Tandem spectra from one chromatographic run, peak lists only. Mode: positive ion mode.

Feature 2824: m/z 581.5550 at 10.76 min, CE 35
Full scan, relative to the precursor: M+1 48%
                  m/z    relative abundance
===========================================
              52.8984                    55
              59.0480                    47
             155.1033                    47
             219.9169                    50
             287.0442                    65
             301.9744                   100
             338.0483                    56
             342.0462                    73
             378.9265                    78
             551.9481                    58

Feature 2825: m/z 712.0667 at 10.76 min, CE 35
                  m/z    relative abundance
===========================================
              71.0377                    18
              88.0641                    39
              90.0611                    10
             177.0434                   100
             178.0402                    12
             179.0404                    80
             181.0377                    14
             283.0495                    49
             284.0462                    11
             285.0465                    75
             286.0431                    16
             287.0438                    29
             336.0530                    38
             337.0504                    21
             338.0496                   100
             339.0473                    32
             340.0469                    44
             391.0530                    20
             392.0512                    16
             393.0492                    15
             444.0572                     8
             446.0529                     8

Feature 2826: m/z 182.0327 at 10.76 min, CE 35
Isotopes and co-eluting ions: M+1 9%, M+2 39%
                  m/z    relative abundance
===========================================
              58.9541                     6
              99.9708                     1
              99.9803                     5
             117.9906                    60
             136.0010                   100
             141.0063                    13
             159.0169                    24
             182.0331                     3

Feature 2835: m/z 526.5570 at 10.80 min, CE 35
                  m/z    relative abundance
===========================================
             102.1329                     8
             177.0442                    11
             179.7906                     9
             215.0375                   100
             219.8682                    10
             432.6982                     9
             447.0953                     8

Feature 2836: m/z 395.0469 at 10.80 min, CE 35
                  m/z    relative abundance
===========================================
              79.0023                    36
              85.1111                    35
             179.0404                    79
             235.7949                    44
             261.3068                    40
             301.9753                   100
             379.4523                    49

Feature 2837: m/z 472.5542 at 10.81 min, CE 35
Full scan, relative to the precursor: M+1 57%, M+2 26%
                  m/z    relative abundance
===========================================
              63.9602                    34
              64.0207                    31
              80.0676                    39
              88.0640                    76
             134.0874                    35
             177.0434                    89
             179.0403                   100
             193.8330                    40
             195.0965                    45
             285.0461                    77
             287.0439                    53
             327.8326                    44
             340.0466                    55
             459.3568                    38
             467.7424                    46

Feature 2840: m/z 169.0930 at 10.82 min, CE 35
                  m/z    relative abundance
===========================================
              74.9315                     1
             104.0742                     3
             105.9961                     9
             122.0845                     2
             124.0064                   100
             151.9785                     1
             169.0931                     1

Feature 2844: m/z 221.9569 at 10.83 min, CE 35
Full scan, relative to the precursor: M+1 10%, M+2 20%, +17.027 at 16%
                  m/z    relative abundance
===========================================
              58.9828                    86
             158.9477                   100

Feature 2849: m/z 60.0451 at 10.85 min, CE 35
                  m/z    relative abundance
===========================================
              60.0451                    68
              60.0581                    34
              60.0645                   100

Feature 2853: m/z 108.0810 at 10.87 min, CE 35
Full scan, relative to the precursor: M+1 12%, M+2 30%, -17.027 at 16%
                  m/z    relative abundance
===========================================
              50.7075                     1
              59.6413                     1
              60.5033                     1
              61.8354                     1
              63.5687                     1
              65.5637                     1
              69.3790                     1
              69.4095                     1
              72.2090                     1
              72.2529                     1
              83.6970                     2
              89.6175                     1
              91.2614                     1
              99.4563                     1
              99.5197                     1
             101.2602                     1
             108.0811                   100

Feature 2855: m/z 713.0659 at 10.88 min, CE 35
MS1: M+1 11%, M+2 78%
                  m/z    relative abundance
===========================================
              71.0377                    21
              73.0348                     7
              88.0641                    45
              90.0611                    12
             105.0905                     4
             177.0434                    95
             179.0405                   100
             181.0376                    26
             232.0440                    10
             283.0496                    32
             285.0467                    89
             287.0437                    42
             289.0414                     6
             336.0528                    25
             338.0500                    87
             339.0492                     8
             340.0471                    69
             342.0443                    17
             391.0530                    10
             393.0497                    16
             444.0553                     5
             446.0506                     3

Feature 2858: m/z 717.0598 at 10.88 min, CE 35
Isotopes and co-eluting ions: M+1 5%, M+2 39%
                  m/z    relative abundance
===========================================
              71.0377                    13
              73.0348                    11
              88.0641                    35
              90.0611                    28
             177.0434                    42
             179.0404                   100
             181.0374                    62
             183.0346                     6
             232.0437                     7
             234.0413                     6
             283.0498                     6
             285.0467                    45
             287.0437                    78
             289.0407                    35
             291.0372                     5
             338.0498                    30
             340.0470                    80
             342.0443                    59
             344.0412                    17
             393.0500                     6
             395.0470                     5
             397.0448                     4

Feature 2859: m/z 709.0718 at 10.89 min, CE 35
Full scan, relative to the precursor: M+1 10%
                  m/z    relative abundance
===========================================
              71.0377                    11
              76.0875                     2
              88.0641                    31
              90.0611                     3
             105.0905                     3
             177.0434                   100
             179.0405                    30
             182.1151                     1
             194.0701                     2
             230.0464                     7
             232.0437                     3
             283.0496                    63
             285.0466                    40
             301.9969                     3
             336.0527                    63
             337.0512                     2
             338.0498                    54
             389.0557                     5
             391.0533                     4
             442.0589                     2
             444.0571                     2
             566.3816                     2

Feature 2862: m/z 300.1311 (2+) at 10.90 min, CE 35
                  m/z    relative abundance
===========================================
             183.5865                     2
             245.1027                     2
             248.6122                     2
             252.1104                     2
             253.1178                     2
             255.0972                     4
             256.1050                     8
             256.6069                     2
             261.1156                     5
             261.6177                     2
             263.1134                     3
             266.1072                     1
             268.1045                     3
             270.1206                     2
             270.6247                     4
             277.1284                     4
             278.0999                    10
             278.6017                     2
             285.1436                     2
             300.1312                   100
             333.1284                     4
             353.5375                     1

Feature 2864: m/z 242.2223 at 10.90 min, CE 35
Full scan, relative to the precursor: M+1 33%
                  m/z    relative abundance
===========================================
              56.0159                     5
              67.0865                     5
              67.0884                     4
              69.9112                     5
              72.9185                     9
              72.9482                     6
              77.9709                     5
             111.8804                     4
             121.0798                     5
             124.1117                     5
             148.9342                     5
             172.1158                     6
             180.1747                    40
             196.0122                    23
             219.0282                    19
             225.1961                     7
             226.1799                    38
             242.2226                   100

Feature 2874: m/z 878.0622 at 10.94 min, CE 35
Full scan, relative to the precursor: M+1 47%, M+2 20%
                  m/z    relative abundance
===========================================
              73.0347                    11
              88.0640                    21
             177.0433                    39
             179.0405                    95
             181.0374                    45
             226.8276                    11
             285.0466                    65
             287.0439                    73
             289.0406                    51
             338.0496                    50
             340.0474                   100
             341.0457                    12
             342.0444                    86
             344.0411                    29
             393.0502                    34
             394.0484                    14
             395.0483                    34
             446.0528                    13
             448.0498                    22
             503.0477                    11
             555.0544                    14
             556.0540                    15

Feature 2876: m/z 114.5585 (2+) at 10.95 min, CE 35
                  m/z    relative abundance
===========================================
              53.7254                     6
              54.1439                     6
              55.0550                    13
              59.0611                    14
              64.1336                     6
              64.7460                     7
              66.8743                     6
              68.0501                     7
              69.0705                    10
              72.0814                   100
              72.7031                     6
              74.4293                     6
              75.6255                     7
              90.3396                     7
              96.0813                     7
              97.0652                     7
              98.0968                    26
             104.5639                     6
             107.4575                     7
             166.4612                     6
             203.6182                     9
             219.2020                    18

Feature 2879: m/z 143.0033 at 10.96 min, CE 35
                  m/z    relative abundance
===========================================
              60.9512                    15
              78.8906                     1
             101.9772                     3
             119.9878                    41
             137.9982                   100
             143.0035                     7

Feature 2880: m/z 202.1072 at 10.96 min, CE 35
                  m/z    relative abundance
===========================================
              62.0518                     3
              78.9243                    21
             105.9462                     4
             134.8989                     4
             137.9606                     9
             137.9983                    10
             155.9712                    14
             156.0087                    17
             156.0877                     9
             156.0943                     8
             161.0142                     4
             202.1074                   100

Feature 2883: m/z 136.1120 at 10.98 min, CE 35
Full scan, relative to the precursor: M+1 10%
                  m/z    relative abundance
===========================================
             121.0888                     2
             136.1121                   100

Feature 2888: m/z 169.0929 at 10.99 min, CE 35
                  m/z    relative abundance
===========================================
              74.9315                     2
             104.0741                     3
             105.9960                     9
             122.0846                     2
             124.0064                   100
             133.9682                     1
             151.0823                     1
             151.9785                     2
             169.0926                     1

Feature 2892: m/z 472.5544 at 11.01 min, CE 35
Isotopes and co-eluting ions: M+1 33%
                  m/z    relative abundance
===========================================
              51.9545                    31
              56.9973                    34
              71.0377                    38
              81.8740                    33
              88.0639                    40
             111.9458                    37
             140.0851                    33
             177.0432                    59
             179.0403                   100
             226.8276                    45
             340.0459                    48

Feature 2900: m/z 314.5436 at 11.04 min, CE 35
                  m/z    relative abundance
===========================================
              72.8844                    73
             179.0399                   100
             182.9869                    55
             277.1432                    62
             279.8391                    72
             312.2183                    69

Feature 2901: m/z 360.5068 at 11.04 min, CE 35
                  m/z    relative abundance
===========================================
              85.0288                    63
             186.8698                    53
             198.8438                    48
             200.0992                    57
             208.9914                    58
             220.8333                   100
             276.8698                    58

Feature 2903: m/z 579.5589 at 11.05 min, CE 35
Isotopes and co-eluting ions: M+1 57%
                  m/z    relative abundance
===========================================
              78.9165                    46
              81.9897                    44
             151.9679                    43
             177.0435                    59
             285.0470                    58
             301.9979                   100
             304.1619                    49
             340.0468                    70
             379.2071                    60
             481.3622                    47
             491.0151                    53
             566.4734                    58

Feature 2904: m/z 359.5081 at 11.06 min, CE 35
                  m/z    relative abundance
===========================================
              63.9457                    78
             139.1534                    78
             166.1293                    82
             183.9836                   100

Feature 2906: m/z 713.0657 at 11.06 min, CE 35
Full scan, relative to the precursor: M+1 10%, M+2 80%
                  m/z    relative abundance
===========================================
              71.0378                    17
              73.0348                     3
              88.0641                    40
              90.0613                    13
             177.0435                    83
             179.0405                   100
             181.0375                    22
             232.0437                     8
             283.0497                    28
             285.0468                    71
             287.0437                    39
             289.0409                     5
             301.9755                     6
             336.0530                    22
             338.0501                    85
             339.0487                     7
             340.0472                    71
             342.0435                    14
             391.0538                     6
             393.0506                    11
             444.0573                     4
             446.0537                     5

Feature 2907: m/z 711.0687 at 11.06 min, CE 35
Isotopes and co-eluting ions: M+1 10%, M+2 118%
                  m/z    relative abundance
===========================================
              71.0378                    14
              73.0347                     4
              88.0641                    40
              90.0611                     8
             105.0907                     2
             177.0434                   100
             179.0405                    67
             181.0375                     6
             230.0469                     7
             232.0433                     4
             283.0497                    50
             285.0467                    69
             287.0434                    17
             301.9998                     3
             336.0529                    45
             337.0518                     3
             338.0499                    85
             340.0472                    32
             389.0562                     2
             391.0533                    11
             393.0502                     2
             444.0562                     3

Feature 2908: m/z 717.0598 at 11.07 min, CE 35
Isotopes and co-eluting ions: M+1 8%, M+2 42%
                  m/z    relative abundance
===========================================
              71.0377                    13
              73.0348                     9
              88.0641                    34
              90.0612                    21
             177.0435                    42
             179.0405                   100
             181.0375                    61
             183.0347                     9
             232.0440                     5
             234.0406                     4
             283.0503                     6
             285.0467                    46
             287.0437                    72
             289.0407                    39
             291.0381                     5
             336.0516                     4
             338.0497                    25
             340.0471                    74
             342.0443                    63
             344.0415                    15
             395.0454                    10
             397.0453                     4

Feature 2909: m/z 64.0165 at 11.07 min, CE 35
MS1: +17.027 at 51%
                  m/z    relative abundance
===========================================
              56.8745                    79
              64.0189                   100

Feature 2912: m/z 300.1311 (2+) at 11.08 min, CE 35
                  m/z    relative abundance
===========================================
             183.5869                     1
             231.1047                     1
             245.1022                     1
             248.6114                     2
             252.1099                     2
             255.0973                     6
             255.1151                     1
             256.1051                     9
             256.6069                     1
             261.1155                     5
             263.1131                     1
             268.1050                     1
             270.1208                     2
             270.6246                     3
             277.1102                     2
             277.1285                     2
             278.1000                    12
             278.6015                     2
             285.1442                     2
             292.6193                     2
             300.1311                   100
             333.1292                     4

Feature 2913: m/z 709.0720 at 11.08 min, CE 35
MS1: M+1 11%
                  m/z    relative abundance
===========================================
              71.0377                    13
              75.9032                     2
              88.0641                    30
              90.0611                     3
             105.0906                     3
             124.0405                     2
             177.0434                   100
             179.0404                    32
             194.0704                     3
             195.1480                     1
             230.0470                     5
             232.0442                     2
             283.0496                    60
             285.0467                    37
             326.7072                     2
             336.0527                    67
             338.0498                    56
             389.0553                     3
             391.0536                     4
             442.0596                     2
             444.0570                     4
             565.8149                     2

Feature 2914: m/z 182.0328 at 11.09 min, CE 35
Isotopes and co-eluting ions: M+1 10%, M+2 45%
                  m/z    relative abundance
===========================================
              58.9541                     7
              99.9709                     2
              99.9802                     6
             117.9906                    60
             136.0010                   100
             141.0064                    12
             159.0170                    22
             182.0332                     3

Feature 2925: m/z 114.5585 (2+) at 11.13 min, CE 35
                  m/z    relative abundance
===========================================
              50.9415                     6
              55.0551                    11
              59.0612                    12
              62.4798                     7
              66.4781                     7
              66.5031                     7
              66.5129                     7
              69.0705                    10
              69.3082                     8
              70.0659                     9
              72.0814                   100
              72.2822                     8
              75.4728                     7
              75.5665                     8
              79.0550                     7
              81.3617                     7
              96.0816                     8
              98.0969                    32
             118.6797                     7
             137.9692                     7
             196.5379                     7
             219.5629                    18

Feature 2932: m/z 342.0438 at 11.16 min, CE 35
                  m/z    relative abundance
===========================================
              73.0347                    30
              90.0610                    58
              99.0097                    30
             144.9603                    55
             162.9712                    61
             179.0405                    92
             181.0374                   100
             203.8524                    32
             220.8292                    33
             231.1451                    30
             249.9608                    30
             263.9576                    28
             289.7401                    25
             301.9997                    73

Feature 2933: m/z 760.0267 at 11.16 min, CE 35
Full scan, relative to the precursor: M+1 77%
                  m/z    relative abundance
===========================================
              62.9121                    28
              63.9438                    26
              63.9561                    27
             177.0439                    39
             218.9153                    55
             218.9282                    75
             219.9601                    36
             234.9885                    44
             236.9861                   100
             272.9632                    36
             323.1887                    26
             332.0091                    61
             333.0087                    25
             334.0029                    29
             338.0497                    36
             413.5084                    34
             433.4150                    30
             440.0138                    28
             679.7430                    29

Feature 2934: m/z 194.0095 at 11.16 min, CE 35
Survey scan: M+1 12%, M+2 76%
                  m/z    relative abundance
===========================================
              58.0658                    25
              61.9376                     7
              62.0626                     7
              72.0815                   100
              72.9857                     8
              73.0291                    13
             103.0215                     7
             117.0219                     8
             123.0111                    26
             135.0440                    72
             141.0219                     8
             147.0802                    10
             183.8618                     7

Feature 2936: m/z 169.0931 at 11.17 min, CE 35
                  m/z    relative abundance
===========================================
              74.9315                     3
             104.0742                     5
             105.9961                     9
             122.0845                     3
             124.0064                   100
             133.9680                     1
             151.0823                     2
             151.9784                     3
             169.0928                     2

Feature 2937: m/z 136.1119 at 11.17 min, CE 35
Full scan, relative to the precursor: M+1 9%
                  m/z    relative abundance
===========================================
             121.0889                     2
             136.1121                   100

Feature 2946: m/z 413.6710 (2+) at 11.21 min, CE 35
                  m/z    relative abundance
===========================================
             152.0703                     5
             163.0863                     5
             164.0705                     7
             175.0865                     9
             186.0998                     7
             197.0924                     6
             210.0765                     4
             217.0968                     8
             218.1047                     4
             230.1263                     5
             249.1234                    16
             255.0974                     6
             265.0813                     5
             285.1436                    22
             303.1198                     4
             333.1288                   100
             334.1320                     5
             404.6653                    59
             405.1681                    18
             413.6705                    92
             476.2022                    11
             785.4240                     4

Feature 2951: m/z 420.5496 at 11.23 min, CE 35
                  m/z    relative abundance
===========================================
              90.0609                     6
             103.0636                     7
             115.8827                     6
             116.9610                     6
             124.9815                     5
             171.1380                    29
             177.0440                    11
             179.0408                    19
             181.0375                     7
             213.9732                   100
             221.2464                     7
             340.0468                    15

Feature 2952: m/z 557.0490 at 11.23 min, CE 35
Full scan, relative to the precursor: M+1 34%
                  m/z    relative abundance
===========================================
              88.0640                   100
              93.9988                    87
             226.8587                    97
             266.8123                    87
             447.0922                    92

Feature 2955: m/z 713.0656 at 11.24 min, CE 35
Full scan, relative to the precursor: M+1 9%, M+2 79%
                  m/z    relative abundance
===========================================
              71.0378                    17
              73.0348                     5
              88.0641                    37
              90.0611                    10
             105.0904                     6
             177.0434                    86
             179.0404                   100
             181.0376                    21
             232.0442                     8
             283.0494                    30
             285.0466                    88
             287.0436                    51
             289.0412                     4
             336.0526                    24
             338.0499                    94
             339.0487                     7
             340.0469                    78
             342.0436                    13
             391.0530                     6
             393.0503                     8
             395.0474                     4
             446.0529                     5

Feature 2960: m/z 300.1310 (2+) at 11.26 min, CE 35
                  m/z    relative abundance
===========================================
             239.1022                     1
             245.1026                     2
             248.6119                     2
             253.1183                     1
             254.1075                     2
             255.0973                     8
             255.1151                     1
             256.1051                     8
             256.6065                     1
             261.1157                     4
             261.6188                     2
             263.1127                     1
             270.1201                     1
             270.6248                     3
             277.1286                     2
             278.1001                    15
             278.6017                     1
             283.6139                     1
             285.1443                     3
             292.6183                     2
             300.1312                   100
             333.1287                     4

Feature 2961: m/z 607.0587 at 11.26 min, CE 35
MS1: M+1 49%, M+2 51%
                  m/z    relative abundance
===========================================
              62.9622                     4
              71.0379                    19
              73.0348                     6
              88.0641                    57
              90.0611                    22
             105.0906                     4
             150.9513                     4
             177.0435                    79
             179.0405                   100
             181.0372                    30
             220.8390                    13
             234.0407                     5
             283.0498                    17
             285.0467                    73
             287.0437                    61
             289.0401                    12
             336.0525                    15
             338.0500                    60
             340.0470                    79
             342.0444                    23
             476.4013                     4
             595.2419                     4

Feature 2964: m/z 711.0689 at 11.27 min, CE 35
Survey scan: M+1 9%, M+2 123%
                  m/z    relative abundance
===========================================
              71.0377                    13
              73.0347                     4
              88.0641                    35
              90.0611                     7
             105.0905                     4
             177.0434                   100
             179.0404                    63
             181.0373                     6
             196.0676                     3
             230.0469                     6
             232.0435                     6
             283.0496                    51
             285.0467                    79
             287.0436                    17
             336.0528                    44
             338.0499                    97
             339.0498                     3
             340.0470                    33
             389.0566                     4
             391.0527                    10
             393.0508                     3
             444.0565                     3

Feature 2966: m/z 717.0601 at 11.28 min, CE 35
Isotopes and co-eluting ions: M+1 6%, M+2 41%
                  m/z    relative abundance
===========================================
              71.0378                    17
              73.0347                     9
              88.0641                    32
              90.0611                    27
             105.0905                     4
             177.0434                    38
             179.0405                   100
             181.0375                    65
             183.0346                     5
             232.0438                     4
             283.0498                     6
             285.0465                    45
             287.0437                    69
             289.0407                    39
             291.0370                     4
             338.0495                    27
             340.0470                    71
             342.0440                    59
             344.0410                    13
             393.0500                     4
             395.0472                     5
             714.9917                     5

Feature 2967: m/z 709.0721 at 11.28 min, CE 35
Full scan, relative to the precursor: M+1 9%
                  m/z    relative abundance
===========================================
              64.9594                     2
              71.0377                    14
              88.0641                    34
             105.0902                     4
             124.0404                     3
             177.0435                   100
             179.0405                    32
             194.0701                     2
             230.0464                     7
             232.0439                     2
             283.0498                    66
             285.0467                    46
             336.0531                    66
             337.0513                     2
             338.0500                    58
             389.0562                     5
             391.0530                     5
             408.8698                     2
             438.2331                     2
             442.0603                     2
             444.0578                     2
             578.0958                     2

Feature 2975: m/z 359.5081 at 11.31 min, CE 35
                  m/z    relative abundance
===========================================
              51.9157                    78
              56.0136                    96
              78.8808                    87
              78.9361                    83
              95.0325                    81
             103.0705                   100
             127.0389                    99
             313.8099                    95
             324.0781                    94
             338.2450                    97

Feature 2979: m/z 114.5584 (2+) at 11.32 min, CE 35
                  m/z    relative abundance
===========================================
              53.0554                     5
              55.0549                    13
              56.0503                     7
              56.7368                     6
              58.0659                     9
              58.8888                     6
              59.0611                    25
              69.0705                    10
              69.1914                     6
              69.3953                     5
              70.0656                     8
              72.0814                   100
              72.2195                     6
              72.2534                     7
              73.0325                     6
              79.0548                    12
              96.0813                     8
              98.0968                    21
             129.0518                     6
             217.9859                     6
             220.8230                    18

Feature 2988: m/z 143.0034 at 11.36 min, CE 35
                  m/z    relative abundance
===========================================
              60.9513                    14
              78.9620                     1
              96.9721                     1
             101.9773                     2
             114.9830                     1
             119.0191                     2
             119.9880                    43
             126.0220                     1
             137.9983                   100
             143.0039                     7

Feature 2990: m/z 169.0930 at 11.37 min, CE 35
                  m/z    relative abundance
===========================================
              74.9316                    13
             104.0742                    11
             105.9960                     9
             115.9574                     2
             122.0846                     6
             123.0806                     1
             124.0064                   100
             133.9681                     5
             141.0331                     1
             151.0822                     4
             151.9785                     9
             152.1178                     1
             156.9840                     1
             169.0934                     5

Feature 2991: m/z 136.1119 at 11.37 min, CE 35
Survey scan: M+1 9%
                  m/z    relative abundance
===========================================
             121.0888                     2
             136.1120                   100

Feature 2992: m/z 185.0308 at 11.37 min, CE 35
                  m/z    relative abundance
===========================================
              50.0008                     4
              60.9511                     7
              61.9518                    10
              76.9391                     4
              84.9731                     4
              87.1002                    15
              93.0698                     4
             119.9878                    37
             120.9881                    57
             125.0000                     8
             137.9982                    59
             138.9986                   100
             143.0033                     7
             144.0046                    18
             161.0141                    14
             162.0148                    29
             167.8394                     4
             168.0650                     4

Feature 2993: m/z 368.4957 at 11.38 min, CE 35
                  m/z    relative abundance
===========================================
              89.8865                    41
             214.0897                    74
             218.9238                   100
             227.8005                    37
             249.9810                    45
             256.7292                    39
             277.9530                    41
             288.9557                    42
             311.0563                    44

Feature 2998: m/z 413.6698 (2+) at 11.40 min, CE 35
                  m/z    relative abundance
===========================================
              69.0730                     7
              72.2162                     8
              72.9344                     7
              78.6265                     8
              86.5609                     7
             117.0766                     8
             179.5550                     8
             189.1017                     8
             218.7698                    16
             218.7826                    25
             249.1230                    20
             285.1441                    15
             333.1292                    94
             364.6127                     7
             401.0640                     8
             404.6657                    60
             405.1674                    22
             413.6711                   100
             476.2018                    11
             566.0635                     9
             680.8719                     8
             755.7805                     7

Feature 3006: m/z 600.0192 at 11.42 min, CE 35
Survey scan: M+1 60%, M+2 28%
                  m/z    relative abundance
===========================================
              62.9715                    77
              63.9039                    89
              75.9667                    92
              86.0116                    91
              98.0865                    72
             103.0143                   100
             117.1524                    95
             140.9742                   100
             266.2604                    90
             457.4492                    90

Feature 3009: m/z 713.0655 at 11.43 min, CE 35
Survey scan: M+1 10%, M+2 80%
                  m/z    relative abundance
===========================================
              71.0377                    19
              73.0348                     5
              88.0641                    39
              90.0612                    12
             105.0906                     3
             177.0434                    86
             179.0405                   100
             181.0374                    19
             196.0669                     4
             230.0463                     5
             232.0437                     8
             283.0498                    28
             285.0467                    73
             287.0437                    48
             289.0402                     4
             336.0533                    25
             338.0499                    89
             340.0470                    68
             342.0446                    17
             391.0534                     6
             393.0497                     8
             446.0532                     7

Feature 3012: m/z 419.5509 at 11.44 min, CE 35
                  m/z    relative abundance
===========================================
              52.9200                    39
              53.8935                    37
              57.0642                    43
              57.0663                    44
              57.0810                    37
             177.0435                    73
             179.0404                   100
             226.8398                    47
             285.0463                    74
             340.0458                    63

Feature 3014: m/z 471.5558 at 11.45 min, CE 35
                  m/z    relative abundance
===========================================
              69.9290                    42
              72.9075                    44
              72.9547                    39
              88.0691                    42
             163.0872                    41
             177.0434                    71
             209.0920                   100
             330.1143                    49
             442.3032                    58
             454.1805                    60

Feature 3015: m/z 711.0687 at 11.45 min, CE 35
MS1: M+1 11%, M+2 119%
                  m/z    relative abundance
===========================================
              71.0377                    17
              88.0641                    37
              90.0611                     8
             177.0435                   100
             179.0406                    55
             181.0377                     4
             194.0705                     3
             220.7653                     4
             230.0470                     4
             232.0435                     5
             283.0496                    49
             285.0467                    67
             287.0439                    18
             336.0529                    42
             337.0509                     3
             338.0500                    81
             340.0471                    27
             389.0568                     5
             391.0535                     7
             393.0508                     3
             444.0557                     4
             446.0546                     2

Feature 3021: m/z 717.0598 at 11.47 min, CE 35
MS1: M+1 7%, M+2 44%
                  m/z    relative abundance
===========================================
              71.0377                    16
              73.0348                     7
              88.0642                    33
              90.0612                    22
             177.0435                    42
             179.0405                   100
             181.0376                    60
             232.0436                     5
             234.0409                     6
             283.0499                     9
             285.0469                    47
             287.0438                    74
             289.0408                    35
             291.0376                     5
             338.0500                    31
             340.0472                    78
             342.0442                    62
             344.0408                    15
             393.0502                     5
             395.0487                     5
             448.0522                     4
             715.0494                     4

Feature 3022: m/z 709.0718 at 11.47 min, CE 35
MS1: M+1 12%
                  m/z    relative abundance
===========================================
              71.0377                    14
              88.0641                    36
              90.0612                     4
             105.0903                     4
             124.0403                     2
             177.0435                   100
             179.0405                    29
             194.0702                     2
             230.0464                     7
             232.0435                     4
             262.9455                     1
             283.0497                    66
             285.0468                    39
             336.0529                    70
             338.0501                    56
             363.1477                     1
             389.0565                     6
             391.0530                     6
             428.8640                     2
             442.0595                     2
             444.0568                     3
             576.5084                     1

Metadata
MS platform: Q Exactive
Preparation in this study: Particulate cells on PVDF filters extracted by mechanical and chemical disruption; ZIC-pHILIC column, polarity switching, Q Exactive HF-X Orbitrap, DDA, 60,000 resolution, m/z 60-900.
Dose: 90 nM
Time: 96 hours
Setting: Puget Sound seawater, 8 m depth, summer
Latitude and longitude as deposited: 48.15 N, 123.01 W
Material: marine particulate matter on filter
Treatment: 13C7,15N-labelled homarine
Method: HILIC positive mode DDA
Study: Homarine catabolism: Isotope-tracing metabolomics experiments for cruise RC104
